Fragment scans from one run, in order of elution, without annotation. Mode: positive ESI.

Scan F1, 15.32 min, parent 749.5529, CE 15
707.492 <100>
691.164 <85>
120.081 <82>
696.358 <79>
585.325 <69>
526.248 <68>
617.834 <64>
687.357 <63>
744.354 <60>
138.054 <57>
732.640 <56>
740.057 <55>
663.454 <54>
630.315 <53>
129.103 <52>
720.390 <52>
712.305 <50>
713.694 <49>
661.373 <48>
707.547 <48>
717.376 <48>
426.332 <44>
688.622 <44>
574.276 <43>
139.085 <42>
507.237 <42>
688.032 <42>
676.957 <41>

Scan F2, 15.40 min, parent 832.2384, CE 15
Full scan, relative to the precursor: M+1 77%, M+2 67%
355.069 <100>
281.051 <71>
221.084 <50>
266.999 <34>
341.018 <28>
356.070 <27>
147.066 <21>
207.032 <19>
282.051 <16>
357.067 <14>
415.035 <13>
832.235 <12>
326.965 <11>
429.088 <10>
400.982 <9>
222.085 <9>
283.050 <8>
267.999 <7>
343.015 <5>
342.021 <5>
342.013 <4>
357.077 <4>
324.988 <4>
149.045 <4>
268.996 <3>
503.108 <3>
265.020 <3>
208.032 <3>

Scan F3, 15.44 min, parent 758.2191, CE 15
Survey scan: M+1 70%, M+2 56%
281.051 <100>
341.017 <49>
221.085 <33>
147.066 <31>
282.052 <29>
207.033 <20>
266.999 <19>
355.069 <17>
283.049 <17>
326.966 <17>
342.020 <15>
758.217 <14>
429.087 <13>
503.106 <13>
415.032 <10>
149.045 <7>
327.966 <6>
343.015 <6>
324.986 <6>
356.070 <6>
416.032 <6>
415.042 <5>
265.020 <5>
222.087 <4>
504.105 <4>
208.032 <4>
430.091 <3>
417.031 <3>

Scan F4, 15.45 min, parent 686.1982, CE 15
341.017 <100>
343.011 <96>
221.085 <94>
342.019 <90>
147.066 <76>
343.020 <72>
207.033 <64>
430.083 <56>
356.070 <50>
281.052 <49>
282.052 <47>
355.070 <43>
431.084 <42>
429.088 <42>
283.049 <39>
266.998 <38>
344.012 <32>
222.085 <32>
432.085 <28>
400.984 <26>
208.032 <25>
431.097 <23>
223.081 <21>
430.091 <21>
209.033 <20>
207.027 <20>
268.004 <20>
267.996 <19>

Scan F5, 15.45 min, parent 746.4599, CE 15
686.578 <100>
654.107 <94>
244.125 <74>
539.104 <67>
698.318 <65>
709.711 <65>
644.852 <60>
708.351 <59>
120.082 <55>
129.103 <53>
611.080 <52>
719.538 <52>
710.628 <49>
135.055 <47>
243.100 <46>
249.122 <46>
265.173 <46>
309.147 <46>
630.649 <46>
701.375 <46>
729.690 <46>
744.890 <46>
643.347 <43>
706.951 <43>
121.086 <42>
622.752 <42>
187.109 <41>
677.851 <41>

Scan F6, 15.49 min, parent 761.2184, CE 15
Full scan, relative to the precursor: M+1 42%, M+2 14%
281.051 <100>
283.047 <75>
282.052 <69>
343.015 <52>
147.066 <44>
341.018 <42>
284.048 <33>
207.032 <30>
328.963 <28>
221.087 <26>
342.013 <22>
356.069 <22>
223.081 <21>
326.966 <20>
505.107 <20>
302.935 <17>
431.085 <15>
148.066 <14>
357.068 <14>
761.218 <14>
417.031 <13>
221.081 <12>
267.002 <12>
503.107 <12>
149.063 <12>
268.995 <11>
222.091 <11>
159.157 <10>

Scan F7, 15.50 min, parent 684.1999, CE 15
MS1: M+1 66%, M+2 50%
341.017 <100>
429.086 <57>
221.084 <48>
355.069 <42>
266.999 <38>
207.033 <37>
343.017 <25>
430.089 <23>
281.050 <22>
356.070 <18>
147.068 <16>
431.085 <15>
342.013 <15>
400.985 <13>
147.064 <12>
342.021 <11>
281.057 <9>
324.983 <8>
324.990 <8>
149.045 <8>
357.070 <7>
208.035 <7>
684.208 <6>
225.044 <5>
222.086 <5>
400.977 <5>
282.049 <5>
267.999 <5>

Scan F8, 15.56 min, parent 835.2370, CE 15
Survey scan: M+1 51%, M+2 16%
281.051 <100>
357.068 <93>
355.070 <90>
221.084 <76>
356.070 <63>
283.049 <62>
282.052 <56>
266.998 <54>
147.068 <30>
341.018 <29>
358.070 <28>
207.032 <27>
268.997 <25>
223.084 <21>
222.087 <20>
342.021 <19>
835.241 <18>
343.013 <18>
267.999 <16>
326.968 <16>
282.044 <14>
416.035 <13>
209.028 <12>
328.965 <12>
284.048 <12>
149.062 <11>
149.045 <10>
431.090 <9>

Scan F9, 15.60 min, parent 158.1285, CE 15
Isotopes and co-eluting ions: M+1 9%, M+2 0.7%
118.017 <100>
138.993 <83>

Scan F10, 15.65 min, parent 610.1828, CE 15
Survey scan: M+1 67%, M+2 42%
355.070 <100>
266.999 <65>
221.084 <40>
400.982 <28>
356.068 <28>
281.046 <22>
281.054 <20>
147.065 <19>
357.069 <16>
190.032 <15>
267.998 <12>
326.964 <12>
231.046 <11>
265.020 <9>
149.047 <8>
222.088 <8>
401.977 <8>
282.050 <7>
401.987 <6>
207.032 <6>
326.974 <6>
356.081 <5>
283.056 <5>
610.186 <5>
268.997 <4>
113.034 <4>
283.262 <4>
231.041 <4>

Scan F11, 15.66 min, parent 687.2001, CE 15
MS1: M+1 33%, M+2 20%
343.014 <100>
341.016 <68>
342.017 <61>
431.085 <45>
266.997 <41>
209.029 <30>
147.065 <28>
357.069 <27>
429.088 <26>
402.981 <25>
281.055 <24>
356.077 <22>
222.087 <22>
148.061 <22>
326.985 <22>
221.086 <22>
432.084 <20>
223.081 <19>
345.017 <19>
284.046 <18>
268.001 <18>
283.049 <18>
207.035 <17>
268.996 <16>
433.071 <16>
269.001 <15>
644.622 <15>
430.087 <14>

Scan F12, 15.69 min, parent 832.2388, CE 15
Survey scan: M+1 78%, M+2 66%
355.069 <100>
281.051 <70>
221.084 <48>
266.999 <37>
356.068 <31>
341.018 <28>
147.066 <18>
282.050 <16>
415.037 <14>
832.236 <13>
357.070 <12>
207.030 <11>
326.966 <10>
222.085 <10>
342.015 <9>
282.057 <9>
400.982 <8>
207.036 <7>
548.565 <7>
223.081 <6>
357.061 <6>
429.089 <6>
268.002 <6>
283.053 <5>
149.045 <4>
416.038 <4>
503.107 <4>
429.079 <4>

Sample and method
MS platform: Waters SYNAPT G2-S
